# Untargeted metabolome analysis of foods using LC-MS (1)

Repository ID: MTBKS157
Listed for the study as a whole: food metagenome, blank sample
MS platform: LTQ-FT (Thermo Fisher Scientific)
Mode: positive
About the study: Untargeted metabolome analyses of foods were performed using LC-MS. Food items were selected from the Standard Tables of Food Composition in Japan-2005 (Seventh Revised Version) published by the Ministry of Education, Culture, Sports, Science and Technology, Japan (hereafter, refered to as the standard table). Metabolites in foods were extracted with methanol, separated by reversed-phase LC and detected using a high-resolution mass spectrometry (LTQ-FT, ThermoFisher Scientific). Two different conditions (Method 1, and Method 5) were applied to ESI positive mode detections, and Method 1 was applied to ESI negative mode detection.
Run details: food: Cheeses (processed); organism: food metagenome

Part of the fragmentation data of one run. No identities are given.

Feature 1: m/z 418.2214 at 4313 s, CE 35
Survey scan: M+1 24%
- 387.1111 Th / 100
- 369.2326 Th / 7
- 281.0527 Th / 5

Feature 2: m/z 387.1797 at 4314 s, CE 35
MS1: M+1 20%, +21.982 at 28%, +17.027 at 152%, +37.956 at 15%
- 369.1791 Th / 73
- 341.2690 Th / 10
- 327.3051 Th / 10
- 281.1955 Th / 100
- 265.1290 Th / 52
- 263.0790 Th / 85
- 245.1570 Th / 17
- 233.1270 Th / 24
- 126.9224 Th / 12
- 118.9236 Th / 14

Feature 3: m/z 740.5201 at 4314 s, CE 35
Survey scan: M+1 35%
- 696.1569 Th / 5
- 601.5250 Th / 100
- 600.4302 Th / 23

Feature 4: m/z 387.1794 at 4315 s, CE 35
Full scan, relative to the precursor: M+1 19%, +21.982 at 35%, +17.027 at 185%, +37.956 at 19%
- 369.2368 Th / 36
- 368.4358 Th / 16
- 341.0693 Th / 12
- 281.0618 Th / 100
- 265.1736 Th / 33
- 263.0481 Th / 54
- 245.1230 Th / 13
- 232.9710 Th / 19
- 126.9677 Th / 19
- 118.8932 Th / 16

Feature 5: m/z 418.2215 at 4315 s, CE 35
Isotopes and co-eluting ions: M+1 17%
- 387.1199 Th / 100
- 369.2755 Th / 6
- 281.0873 Th / 8

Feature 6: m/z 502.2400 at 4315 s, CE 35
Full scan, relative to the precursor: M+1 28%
- 493.4123 Th / 8
- 485.1523 Th / 11
- 483.6613 Th / 8
- 453.3555 Th / 8
- 387.0852 Th / 100
- 369.0944 Th / 8
- 361.2533 Th / 11
- 281.1527 Th / 9
- 267.1010 Th / 5
- 230.2304 Th / 5

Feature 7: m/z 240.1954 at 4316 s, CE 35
- 222.0888 Th / 100
- 212.1553 Th / 14
- 204.0784 Th / 12
- 199.2260 Th / 24
- 180.1589 Th / 24
- 178.1664 Th / 9
- 175.9833 Th / 11
- 167.8342 Th / 7
- 123.1533 Th / 11
- 121.0708 Th / 9

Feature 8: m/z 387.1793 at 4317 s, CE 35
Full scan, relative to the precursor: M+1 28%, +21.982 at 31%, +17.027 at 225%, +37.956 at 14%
- 369.3381 Th / 20
- 281.0989 Th / 100
- 265.0602 Th / 32
- 263.0013 Th / 71
- 245.1083 Th / 20
- 233.0248 Th / 26
- 202.8333 Th / 5
- 144.9327 Th / 13
- 126.8835 Th / 22
- 118.8977 Th / 16

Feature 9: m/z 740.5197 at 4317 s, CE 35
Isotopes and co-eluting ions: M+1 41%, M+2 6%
- 600.6208 Th / 100
- 599.7016 Th / 37

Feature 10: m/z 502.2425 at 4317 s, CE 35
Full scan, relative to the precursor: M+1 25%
- 493.2926 Th / 6
- 485.2725 Th / 8
- 484.5119 Th / 12
- 483.6571 Th / 6
- 460.9034 Th / 6
- 433.4540 Th / 8
- 387.1803 Th / 100
- 369.3524 Th / 12
- 361.1631 Th / 8
- 281.2269 Th / 10

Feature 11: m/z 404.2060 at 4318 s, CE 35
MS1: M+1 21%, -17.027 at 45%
- 396.8674 Th / 7
- 396.2311 Th / 5
- 388.0759 Th / 100
- 355.3326 Th / 4
- 338.2796 Th / 7
- 227.9783 Th / 5
- 200.1290 Th / 6

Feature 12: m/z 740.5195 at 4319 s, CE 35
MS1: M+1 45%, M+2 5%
- 599.5454 Th / 100

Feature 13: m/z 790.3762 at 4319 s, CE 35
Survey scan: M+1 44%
- 755.5192 Th / 56
- 752.5272 Th / 18
- 731.2883 Th / 100
- 670.3854 Th / 69
- 649.5142 Th / 64
- 647.2145 Th / 94
- 559.4247 Th / 65
- 385.1010 Th / 37
- 381.9616 Th / 27

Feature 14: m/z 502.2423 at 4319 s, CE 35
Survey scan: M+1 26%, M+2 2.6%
- 387.2165 Th / 100
- 361.3003 Th / 6
- 281.1063 Th / 5

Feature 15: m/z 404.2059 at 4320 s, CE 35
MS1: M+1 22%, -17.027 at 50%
- 396.6613 Th / 5
- 388.1823 Th / 100
- 356.1521 Th / 8
- 227.8865 Th / 7
- 200.0103 Th / 5

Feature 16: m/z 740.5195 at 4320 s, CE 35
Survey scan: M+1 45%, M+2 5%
- 600.4976 Th / 100
- 542.6324 Th / 4
- 525.5239 Th / 7

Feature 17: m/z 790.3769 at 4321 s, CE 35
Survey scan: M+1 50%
- 781.2949 Th / 27
- 773.5913 Th / 100
- 772.8976 Th / 59
- 766.6336 Th / 37
- 718.9246 Th / 33
- 686.4714 Th / 27
- 676.3954 Th / 51
- 649.7208 Th / 42
- 601.6135 Th / 20
- 585.8869 Th / 25

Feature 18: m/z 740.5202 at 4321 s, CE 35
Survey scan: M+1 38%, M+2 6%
- 599.5042 Th / 100

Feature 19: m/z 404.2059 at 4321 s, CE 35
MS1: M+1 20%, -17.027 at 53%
- 396.4630 Th / 4
- 388.1836 Th / 100
- 387.4256 Th / 14

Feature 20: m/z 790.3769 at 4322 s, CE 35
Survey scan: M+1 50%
- 773.6877 Th / 30
- 753.9196 Th / 31
- 747.6465 Th / 30
- 710.5670 Th / 23
- 708.1142 Th / 65
- 677.7681 Th / 67
- 673.5280 Th / 22
- 649.4042 Th / 100
- 522.4468 Th / 26
- 507.3628 Th / 47

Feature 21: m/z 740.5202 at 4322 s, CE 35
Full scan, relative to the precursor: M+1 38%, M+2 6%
- 600.5700 Th / 100
- 599.6600 Th / 20
- 525.4122 Th / 6
- 523.2801 Th / 6

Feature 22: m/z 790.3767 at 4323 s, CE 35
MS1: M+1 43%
- 780.4612 Th / 75
- 772.6675 Th / 40
- 772.0109 Th / 56
- 742.1743 Th / 100
- 649.6288 Th / 85
- 619.1896 Th / 55
- 477.4535 Th / 44
- 404.0394 Th / 33
- 380.6880 Th / 56
- 338.9435 Th / 32

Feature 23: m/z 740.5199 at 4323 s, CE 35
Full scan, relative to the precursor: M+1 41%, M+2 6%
- 599.5259 Th / 100

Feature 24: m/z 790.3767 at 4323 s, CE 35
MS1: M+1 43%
- 772.4619 Th / 99
- 756.5518 Th / 96
- 737.7826 Th / 71
- 736.0249 Th / 36
- 703.3392 Th / 43
- 651.0043 Th / 74
- 649.4448 Th / 31
- 608.2060 Th / 30
- 575.2159 Th / 85
- 509.1281 Th / 100

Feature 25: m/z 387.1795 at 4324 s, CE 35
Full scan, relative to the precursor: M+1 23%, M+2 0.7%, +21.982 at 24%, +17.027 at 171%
- 370.1821 Th / 42
- 369.1794 Th / 30
- 282.0682 Th / 98
- 280.9917 Th / 100
- 266.1912 Th / 26
- 265.1853 Th / 32
- 263.9923 Th / 33
- 263.0475 Th / 63
- 233.1075 Th / 23
- 126.9856 Th / 39

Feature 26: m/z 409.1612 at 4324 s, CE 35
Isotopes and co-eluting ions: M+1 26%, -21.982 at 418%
- 399.7288 Th / 6
- 390.7992 Th / 38
- 381.3164 Th / 7
- 379.4124 Th / 7
- 351.0357 Th / 7
- 349.4337 Th / 6
- 327.3035 Th / 5
- 321.2956 Th / 5
- 319.0768 Th / 5
- 289.1541 Th / 100

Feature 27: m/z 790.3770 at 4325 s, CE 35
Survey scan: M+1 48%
- 775.9312 Th / 100
- 773.6048 Th / 100
- 772.3087 Th / 72
- 755.2760 Th / 41
- 747.7048 Th / 48
- 741.0906 Th / 81
- 736.4902 Th / 73
- 649.5391 Th / 95
- 472.3656 Th / 76
- 384.4545 Th / 41

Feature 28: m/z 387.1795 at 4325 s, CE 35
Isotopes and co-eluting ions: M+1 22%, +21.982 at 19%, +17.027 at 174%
- 370.2660 Th / 30
- 282.1143 Th / 46
- 281.0194 Th / 100
- 266.2414 Th / 28
- 265.1207 Th / 19
- 263.9761 Th / 45
- 262.9562 Th / 62
- 246.0814 Th / 23
- 233.0342 Th / 31
- 126.8773 Th / 31

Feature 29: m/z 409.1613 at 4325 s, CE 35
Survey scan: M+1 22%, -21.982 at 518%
- 401.4745 Th / 6
- 400.1247 Th / 18
- 390.3975 Th / 8
- 348.8675 Th / 4
- 321.1833 Th / 6
- 290.1714 Th / 15
- 289.1488 Th / 100
- 233.1357 Th / 4

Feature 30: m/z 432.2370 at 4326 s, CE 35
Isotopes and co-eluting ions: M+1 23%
- 387.1444 Th / 100
- 369.2643 Th / 11
- 281.1002 Th / 11
- 267.0826 Th / 6

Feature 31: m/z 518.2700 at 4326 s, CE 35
- 387.1298 Th / 100
- 369.0913 Th / 5
- 281.2186 Th / 7

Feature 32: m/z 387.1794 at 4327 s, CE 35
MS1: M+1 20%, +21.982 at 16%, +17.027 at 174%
- 370.1703 Th / 40
- 282.1489 Th / 69
- 281.1015 Th / 100
- 266.1720 Th / 41
- 264.9745 Th / 23
- 264.0468 Th / 41
- 262.9987 Th / 77
- 244.9345 Th / 18
- 144.8539 Th / 27
- 126.9949 Th / 38

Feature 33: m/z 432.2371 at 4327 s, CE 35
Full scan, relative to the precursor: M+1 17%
- 387.1954 Th / 100
- 369.1268 Th / 7
- 281.0756 Th / 12
- 267.0501 Th / 7

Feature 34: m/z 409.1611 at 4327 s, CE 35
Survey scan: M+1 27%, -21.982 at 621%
- 393.7248 Th / 8
- 391.3472 Th / 23
- 379.0542 Th / 15
- 373.2542 Th / 6
- 335.1720 Th / 5
- 300.7343 Th / 7
- 290.1801 Th / 10
- 289.1649 Th / 100
- 265.1702 Th / 8
- 247.3095 Th / 6

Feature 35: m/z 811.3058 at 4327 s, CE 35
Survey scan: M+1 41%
- 794.6404 Th / 44
- 792.5040 Th / 77
- 751.6332 Th / 50
- 706.4240 Th / 90
- 669.4190 Th / 54
- 624.0319 Th / 69
- 612.6757 Th / 100
- 594.1292 Th / 77
- 523.4874 Th / 49
- 480.2903 Th / 52

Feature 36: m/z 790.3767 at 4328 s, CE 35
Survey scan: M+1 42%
- 774.5739 Th / 23
- 773.5305 Th / 14
- 755.8010 Th / 7
- 746.9323 Th / 20
- 696.5191 Th / 7
- 660.3779 Th / 11
- 651.7007 Th / 100
- 650.4459 Th / 20
- 578.0779 Th / 7
- 391.2819 Th / 7

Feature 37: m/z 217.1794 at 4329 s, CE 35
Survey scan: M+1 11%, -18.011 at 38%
- 199.0653 Th / 100
- 173.1014 Th / 7

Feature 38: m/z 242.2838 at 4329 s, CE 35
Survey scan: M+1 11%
- 227.1194 Th / 7
- 224.9607 Th / 7
- 224.2744 Th / 100
- 206.0682 Th / 12
- 200.8209 Th / 14
- 183.1370 Th / 13
- 182.0767 Th / 12
- 142.9000 Th / 11
- 84.8703 Th / 71
- 71.0823 Th / 44

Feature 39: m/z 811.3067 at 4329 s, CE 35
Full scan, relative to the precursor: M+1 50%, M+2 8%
- 775.6398 Th / 81
- 773.4826 Th / 64
- 751.4835 Th / 71
- 680.5108 Th / 76
- 669.5696 Th / 50
- 662.5305 Th / 91
- 642.5022 Th / 86
- 625.4053 Th / 100
- 565.5571 Th / 90
- 439.2518 Th / 68

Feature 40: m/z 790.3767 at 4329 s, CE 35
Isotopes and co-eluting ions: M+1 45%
- 774.7265 Th / 37
- 773.8611 Th / 25
- 666.8034 Th / 7
- 662.5909 Th / 48
- 651.5728 Th / 100
- 650.4954 Th / 20
- 619.7950 Th / 31
- 576.3184 Th / 10
- 532.5132 Th / 12
- 406.4478 Th / 33

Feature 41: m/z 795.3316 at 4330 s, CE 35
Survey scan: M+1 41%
- 776.7433 Th / 12
- 760.5729 Th / 4
- 653.6463 Th / 100
- 634.7958 Th / 20
- 409.3675 Th / 73
- 364.3442 Th / 4

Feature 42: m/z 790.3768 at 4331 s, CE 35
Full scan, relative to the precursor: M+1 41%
- 778.9334 Th / 14
- 776.3549 Th / 13
- 773.4572 Th / 11
- 721.5703 Th / 10
- 662.0598 Th / 10
- 651.7720 Th / 100
- 651.0896 Th / 33
- 645.0831 Th / 10
- 626.5843 Th / 18
- 489.0886 Th / 12

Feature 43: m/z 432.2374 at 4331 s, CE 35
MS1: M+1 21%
- 387.1136 Th / 100
- 369.1980 Th / 7
- 281.1664 Th / 9

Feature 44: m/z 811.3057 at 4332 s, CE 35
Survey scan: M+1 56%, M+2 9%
- 801.7918 Th / 100
- 777.5314 Th / 70
- 776.5955 Th / 43
- 721.5797 Th / 73
- 679.8774 Th / 44
- 670.4853 Th / 77
- 669.7306 Th / 36
- 648.6741 Th / 44
- 625.7324 Th / 45
- 518.4319 Th / 46

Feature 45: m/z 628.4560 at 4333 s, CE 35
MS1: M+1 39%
- 611.2300 Th / 12
- 609.5995 Th / 10
- 584.1806 Th / 6
- 523.5915 Th / 100
- 508.3467 Th / 10
- 475.2221 Th / 21
- 383.3069 Th / 52
- 375.9516 Th / 8
- 355.3916 Th / 59
- 326.3093 Th / 6

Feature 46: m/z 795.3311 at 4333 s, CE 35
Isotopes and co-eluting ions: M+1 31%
- 777.8012 Th / 23
- 777.0215 Th / 16
- 737.3375 Th / 13
- 735.5488 Th / 23
- 668.5967 Th / 8
- 656.9749 Th / 27
- 654.4891 Th / 25
- 653.5755 Th / 71
- 652.9033 Th / 17
- 409.2580 Th / 100

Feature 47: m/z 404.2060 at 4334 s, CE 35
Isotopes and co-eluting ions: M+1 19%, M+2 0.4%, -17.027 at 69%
- 387.1045 Th / 100

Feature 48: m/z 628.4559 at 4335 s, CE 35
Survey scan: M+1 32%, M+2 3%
- 611.3340 Th / 6
- 610.2626 Th / 6
- 588.7926 Th / 4
- 523.4922 Th / 49
- 475.3536 Th / 15
- 383.4178 Th / 28
- 355.3680 Th / 42
- 242.2944 Th / 100

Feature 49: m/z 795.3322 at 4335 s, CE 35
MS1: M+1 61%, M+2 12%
- 785.6469 Th / 16
- 777.3787 Th / 11
- 762.6844 Th / 23
- 653.6228 Th / 100
- 615.0264 Th / 12
- 592.3475 Th / 24
- 572.4520 Th / 37
- 568.6109 Th / 29
- 538.7125 Th / 9
- 409.0839 Th / 67

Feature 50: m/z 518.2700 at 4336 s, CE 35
- 387.1512 Th / 100
- 369.1528 Th / 4
- 281.0143 Th / 8
- 266.9590 Th / 5

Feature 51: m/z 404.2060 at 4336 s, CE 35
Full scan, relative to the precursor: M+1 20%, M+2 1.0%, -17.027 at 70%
- 387.1190 Th / 100

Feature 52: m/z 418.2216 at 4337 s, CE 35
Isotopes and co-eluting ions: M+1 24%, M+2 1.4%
- 387.1148 Th / 100
- 369.2927 Th / 5
- 281.0524 Th / 5

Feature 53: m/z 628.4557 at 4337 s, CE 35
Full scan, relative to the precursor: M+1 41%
- 611.2836 Th / 100
- 610.3480 Th / 30
- 603.3702 Th / 19
- 588.7584 Th / 68
- 582.1845 Th / 11
- 571.2700 Th / 11
- 523.4315 Th / 89
- 474.9659 Th / 25
- 383.3426 Th / 86
- 355.3091 Th / 83

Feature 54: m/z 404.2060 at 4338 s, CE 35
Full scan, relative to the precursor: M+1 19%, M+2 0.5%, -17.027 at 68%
- 387.0316 Th / 100

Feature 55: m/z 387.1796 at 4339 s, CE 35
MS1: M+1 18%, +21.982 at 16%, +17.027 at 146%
- 369.0456 Th / 37
- 281.1514 Th / 100
- 265.2444 Th / 31
- 262.9321 Th / 84
- 245.0606 Th / 21
- 233.0807 Th / 14
- 214.8950 Th / 8
- 144.9057 Th / 9
- 126.9664 Th / 23
- 119.0359 Th / 9

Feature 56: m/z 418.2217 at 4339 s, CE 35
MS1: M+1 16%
- 387.1202 Th / 100
- 369.1555 Th / 6
- 281.0843 Th / 8
- 267.1372 Th / 4

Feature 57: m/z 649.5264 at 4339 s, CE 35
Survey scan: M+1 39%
- 631.5009 Th / 53
- 627.4683 Th / 9
- 570.2408 Th / 6
- 531.0349 Th / 7
- 514.9854 Th / 11
- 396.4260 Th / 6
- 387.2951 Th / 8
- 351.2988 Th / 8
- 239.2512 Th / 6
- 183.9536 Th / 100

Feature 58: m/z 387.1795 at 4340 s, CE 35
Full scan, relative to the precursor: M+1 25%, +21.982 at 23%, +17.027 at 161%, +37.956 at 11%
- 369.3000 Th / 26
- 281.1299 Th / 100
- 265.1531 Th / 26
- 263.0739 Th / 60
- 245.0420 Th / 12
- 233.0628 Th / 16
- 144.8128 Th / 8
- 136.9814 Th / 5
- 127.0062 Th / 22
- 119.0340 Th / 8

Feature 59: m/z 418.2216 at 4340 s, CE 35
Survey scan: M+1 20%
- 387.1243 Th / 100
- 369.1450 Th / 4
- 281.1113 Th / 4

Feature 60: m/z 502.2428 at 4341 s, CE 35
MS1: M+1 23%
- 459.4196 Th / 4
- 455.8531 Th / 7
- 448.3183 Th / 6
- 387.1613 Th / 100
- 382.3054 Th / 8
- 369.2283 Th / 12
- 281.3001 Th / 6
- 267.2685 Th / 5

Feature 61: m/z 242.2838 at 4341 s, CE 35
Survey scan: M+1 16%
- 225.1086 Th / 66
- 173.0238 Th / 7
- 165.0429 Th / 23
- 149.1414 Th / 8
- 131.0462 Th / 16
- 86.0672 Th / 8
- 84.8964 Th / 100
- 71.8828 Th / 14

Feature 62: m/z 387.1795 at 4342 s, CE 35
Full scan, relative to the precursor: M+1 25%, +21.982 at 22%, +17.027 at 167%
- 369.2994 Th / 34
- 281.0731 Th / 100
- 265.1894 Th / 23
- 262.9347 Th / 59
- 245.0197 Th / 25
- 233.0255 Th / 20
- 214.8131 Th / 8
- 144.9757 Th / 14
- 126.9682 Th / 20
- 118.9482 Th / 12

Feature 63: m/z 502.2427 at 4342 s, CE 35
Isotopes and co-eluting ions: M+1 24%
- 493.7090 Th / 14
- 483.3340 Th / 7
- 440.3907 Th / 7
- 399.2208 Th / 6
- 387.1157 Th / 100
- 281.0449 Th / 8
- 262.9306 Th / 4
- 245.2578 Th / 7
- 230.8821 Th / 6
- 144.9175 Th / 6

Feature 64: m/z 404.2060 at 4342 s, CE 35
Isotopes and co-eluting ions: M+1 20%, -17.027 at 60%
- 388.1609 Th / 100
- 387.3222 Th / 5
- 356.1895 Th / 9
- 228.1243 Th / 11

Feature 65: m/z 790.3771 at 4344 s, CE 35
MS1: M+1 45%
- 772.4489 Th / 24
- 758.5958 Th / 80
- 729.5405 Th / 26
- 702.9008 Th / 33
- 676.5562 Th / 72
- 649.6524 Th / 60
- 555.8116 Th / 35
- 486.8304 Th / 100
- 479.5848 Th / 22
- 267.8937 Th / 46

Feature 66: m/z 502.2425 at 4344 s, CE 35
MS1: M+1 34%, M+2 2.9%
- 493.0520 Th / 6
- 485.2162 Th / 11
- 484.4229 Th / 9
- 459.4862 Th / 7
- 387.3196 Th / 100
- 386.7035 Th / 22
- 369.2321 Th / 9
- 361.4013 Th / 10
- 352.6561 Th / 6
- 337.3397 Th / 4

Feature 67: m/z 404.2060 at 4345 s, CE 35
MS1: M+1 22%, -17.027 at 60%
- 388.1640 Th / 100
- 387.3922 Th / 47
- 375.7612 Th / 4
- 356.3660 Th / 15
- 341.3503 Th / 6
- 200.2191 Th / 5

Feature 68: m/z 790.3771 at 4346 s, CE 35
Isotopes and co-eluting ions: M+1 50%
- 772.6660 Th / 43
- 763.1135 Th / 26
- 759.9531 Th / 51
- 754.9891 Th / 98
- 745.9633 Th / 58
- 727.8172 Th / 24
- 641.6987 Th / 25
- 602.6799 Th / 25
- 587.5047 Th / 100
- 507.2316 Th / 43

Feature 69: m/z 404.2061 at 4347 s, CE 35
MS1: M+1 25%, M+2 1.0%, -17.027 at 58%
- 388.0346 Th / 100
- 385.6867 Th / 5
- 356.1661 Th / 9
- 355.3028 Th / 10
- 228.1257 Th / 5
- 200.1500 Th / 7

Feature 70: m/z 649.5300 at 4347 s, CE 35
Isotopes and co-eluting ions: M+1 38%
- 646.4356 Th / 19
- 631.6179 Th / 71
- 551.1474 Th / 11
- 507.4125 Th / 27
- 420.6730 Th / 11
- 364.1724 Th / 26
- 340.2847 Th / 17
- 296.8096 Th / 15
- 241.7613 Th / 17
- 184.0564 Th / 100

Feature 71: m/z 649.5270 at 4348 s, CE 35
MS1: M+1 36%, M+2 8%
- 631.5527 Th / 52
- 625.0600 Th / 9
- 611.1854 Th / 26
- 592.2668 Th / 17
- 591.2907 Th / 12
- 587.7832 Th / 16
- 582.4227 Th / 20
- 417.0909 Th / 9
- 407.3101 Th / 14
- 184.0070 Th / 100

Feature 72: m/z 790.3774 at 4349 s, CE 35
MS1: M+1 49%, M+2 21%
- 773.3998 Th / 48
- 771.5297 Th / 44
- 711.2784 Th / 37
- 708.0449 Th / 30
- 649.5547 Th / 100
- 647.6487 Th / 29
- 633.6208 Th / 27
- 599.3841 Th / 40
- 356.0560 Th / 36
- 249.0559 Th / 28

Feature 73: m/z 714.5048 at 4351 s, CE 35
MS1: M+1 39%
- 669.9162 Th / 6
- 573.5549 Th / 100

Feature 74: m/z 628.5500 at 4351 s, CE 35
- 616.4976 Th / 14
- 611.1619 Th / 21
- 592.4265 Th / 8
- 589.3267 Th / 11
- 523.5848 Th / 100
- 440.3521 Th / 9
- 424.8409 Th / 10
- 383.4406 Th / 50
- 355.2484 Th / 74
- 242.3034 Th / 74

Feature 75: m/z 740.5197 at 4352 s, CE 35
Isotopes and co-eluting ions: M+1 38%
- 601.6205 Th / 100
- 600.9133 Th / 27
- 496.3895 Th / 8

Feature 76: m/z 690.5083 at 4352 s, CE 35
- 672.2554 Th / 5
- 584.3994 Th / 4
- 549.5410 Th / 100
- 517.7752 Th / 5

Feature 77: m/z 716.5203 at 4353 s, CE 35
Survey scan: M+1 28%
- 698.3275 Th / 16
- 614.1714 Th / 13
- 575.7106 Th / 100
- 575.0380 Th / 66
- 574.2996 Th / 8

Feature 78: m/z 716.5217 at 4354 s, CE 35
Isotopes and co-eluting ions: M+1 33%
- 699.6209 Th / 6
- 680.2127 Th / 5
- 575.6187 Th / 100
- 574.5471 Th / 26
- 573.3876 Th / 6

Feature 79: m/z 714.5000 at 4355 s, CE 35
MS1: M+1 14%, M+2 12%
- 670.3548 Th / 7
- 627.2515 Th / 5
- 581.6794 Th / 10
- 573.5390 Th / 100
- 446.2268 Th / 4

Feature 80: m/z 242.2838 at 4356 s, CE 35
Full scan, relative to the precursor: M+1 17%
- 225.1599 Th / 47
- 224.1360 Th / 43
- 206.1976 Th / 20
- 197.1041 Th / 17
- 182.2353 Th / 22
- 134.9916 Th / 12
- 111.0115 Th / 17
- 99.1321 Th / 24
- 84.8649 Th / 100
- 70.9031 Th / 30

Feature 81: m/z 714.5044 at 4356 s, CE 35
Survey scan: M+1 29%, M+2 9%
- 695.9770 Th / 5
- 665.5142 Th / 4
- 573.5043 Th / 100

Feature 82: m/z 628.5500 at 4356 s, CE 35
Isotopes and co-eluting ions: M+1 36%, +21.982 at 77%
- 598.5267 Th / 5
- 593.2559 Th / 4
- 584.1799 Th / 7
- 570.3895 Th / 8
- 553.8921 Th / 8
- 523.4874 Th / 100
- 475.2565 Th / 16
- 411.3249 Th / 13
- 383.4282 Th / 50
- 355.3898 Th / 68

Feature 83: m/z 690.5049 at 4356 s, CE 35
- 642.7435 Th / 6
- 582.0781 Th / 5
- 549.4439 Th / 100

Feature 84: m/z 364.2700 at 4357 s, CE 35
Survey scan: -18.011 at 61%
- 354.9630 Th / 15
- 347.1580 Th / 13
- 346.2146 Th / 100
- 335.0863 Th / 9
- 333.2820 Th / 15
- 328.9555 Th / 10
- 296.8928 Th / 15
- 293.1643 Th / 16
- 234.1542 Th / 10
- 159.0944 Th / 11

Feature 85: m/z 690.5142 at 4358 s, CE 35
- 638.5773 Th / 6
- 563.3169 Th / 6
- 549.5629 Th / 100

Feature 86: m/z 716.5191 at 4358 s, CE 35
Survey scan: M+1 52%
- 698.3427 Th / 7
- 665.4526 Th / 13
- 629.5456 Th / 8
- 618.1832 Th / 12
- 575.6953 Th / 100
- 574.8727 Th / 31
- 559.6050 Th / 25
- 532.4173 Th / 6
- 447.2892 Th / 8
- 433.8264 Th / 9

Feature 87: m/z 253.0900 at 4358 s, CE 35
- 237.7875 Th / 21
- 235.2197 Th / 80
- 225.1469 Th / 20
- 217.0737 Th / 23
- 182.9906 Th / 6
- 167.9692 Th / 6
- 164.8703 Th / 11
- 150.9914 Th / 100
- 129.1067 Th / 7
- 123.0451 Th / 13

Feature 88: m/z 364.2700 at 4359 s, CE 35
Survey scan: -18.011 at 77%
- 347.0403 Th / 34
- 346.0985 Th / 100
- 328.2409 Th / 23
- 318.2362 Th / 21
- 309.0421 Th / 20
- 239.2353 Th / 68
- 170.9763 Th / 24
- 165.0377 Th / 28
- 145.0338 Th / 22
- 122.9293 Th / 17

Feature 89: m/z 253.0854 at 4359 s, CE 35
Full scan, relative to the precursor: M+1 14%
- 238.0749 Th / 18
- 235.1393 Th / 62
- 224.9590 Th / 33
- 216.9616 Th / 16
- 206.1248 Th / 9
- 189.1512 Th / 13
- 183.2090 Th / 16
- 165.0626 Th / 7
- 151.0276 Th / 100
- 128.9875 Th / 16

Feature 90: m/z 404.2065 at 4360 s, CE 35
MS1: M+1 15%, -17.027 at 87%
- 387.7419 Th / 6
- 387.0739 Th / 100
- 386.1252 Th / 11
- 368.2361 Th / 7
- 355.2677 Th / 79
- 354.3048 Th / 6
- 337.2170 Th / 41
- 246.9989 Th / 5

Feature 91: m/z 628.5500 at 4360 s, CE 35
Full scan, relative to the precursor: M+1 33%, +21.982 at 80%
- 610.2173 Th / 16
- 608.7093 Th / 4
- 589.0631 Th / 8
- 523.4936 Th / 100
- 509.7737 Th / 4
- 475.1531 Th / 11
- 383.4225 Th / 54
- 355.3608 Th / 56
- 242.2411 Th / 6

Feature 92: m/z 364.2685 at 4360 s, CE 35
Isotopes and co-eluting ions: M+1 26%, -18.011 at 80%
- 346.3551 Th / 100
- 329.6909 Th / 28
- 328.8055 Th / 43
- 319.9792 Th / 14
- 192.8930 Th / 20
- 184.9254 Th / 25
- 174.9706 Th / 14
- 152.9805 Th / 20
- 128.9821 Th / 23
- 113.0784 Th / 16

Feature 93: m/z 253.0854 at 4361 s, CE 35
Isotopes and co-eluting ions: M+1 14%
- 238.1983 Th / 20
- 235.1464 Th / 29
- 224.9599 Th / 13
- 217.1371 Th / 11
- 208.2473 Th / 12
- 197.0299 Th / 11
- 194.8634 Th / 11
- 179.1440 Th / 12
- 151.0439 Th / 100
- 129.0503 Th / 16

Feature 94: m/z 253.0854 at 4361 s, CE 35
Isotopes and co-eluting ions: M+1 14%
- 248.2869 Th / 15
- 236.0814 Th / 21
- 225.2275 Th / 14
- 218.2178 Th / 9
- 198.0346 Th / 11
- 197.2235 Th / 11
- 178.0322 Th / 11
- 151.9714 Th / 28
- 151.0047 Th / 100
- 129.8407 Th / 12

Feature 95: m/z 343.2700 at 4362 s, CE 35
- 325.3257 Th / 100
- 307.3537 Th / 6

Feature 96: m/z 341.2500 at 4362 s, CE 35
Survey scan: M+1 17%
- 323.2718 Th / 100
- 305.2902 Th / 5
- 247.1518 Th / 8

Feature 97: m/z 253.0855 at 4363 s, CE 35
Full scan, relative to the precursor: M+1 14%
- 239.0503 Th / 7
- 238.0532 Th / 24
- 235.2703 Th / 7
- 225.1702 Th / 12
- 197.2087 Th / 7
- 193.9706 Th / 6
- 152.0428 Th / 16
- 151.0223 Th / 100
- 129.0782 Th / 9

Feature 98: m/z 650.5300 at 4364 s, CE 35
- 632.4263 Th / 93
- 615.4197 Th / 40
- 568.7423 Th / 37
- 525.9471 Th / 36
- 517.7411 Th / 32
- 509.7131 Th / 100
- 488.4619 Th / 22
- 247.0307 Th / 63
- 219.2029 Th / 36
- 184.2176 Th / 70

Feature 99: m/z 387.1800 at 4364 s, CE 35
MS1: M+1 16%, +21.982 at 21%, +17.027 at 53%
- 369.4146 Th / 84
- 351.2370 Th / 29
- 341.1335 Th / 19
- 281.7997 Th / 19
- 281.0788 Th / 100
- 265.1257 Th / 31
- 263.0616 Th / 45
- 245.1869 Th / 13
- 208.8921 Th / 17
- 126.9973 Th / 18

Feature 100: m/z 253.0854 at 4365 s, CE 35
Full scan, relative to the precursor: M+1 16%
- 239.1616 Th / 7
- 238.0602 Th / 15
- 226.2620 Th / 7
- 225.1227 Th / 5
- 198.2217 Th / 6
- 197.1271 Th / 5
- 152.0520 Th / 49
- 151.0052 Th / 100
- 128.9976 Th / 14
- 122.9245 Th / 5
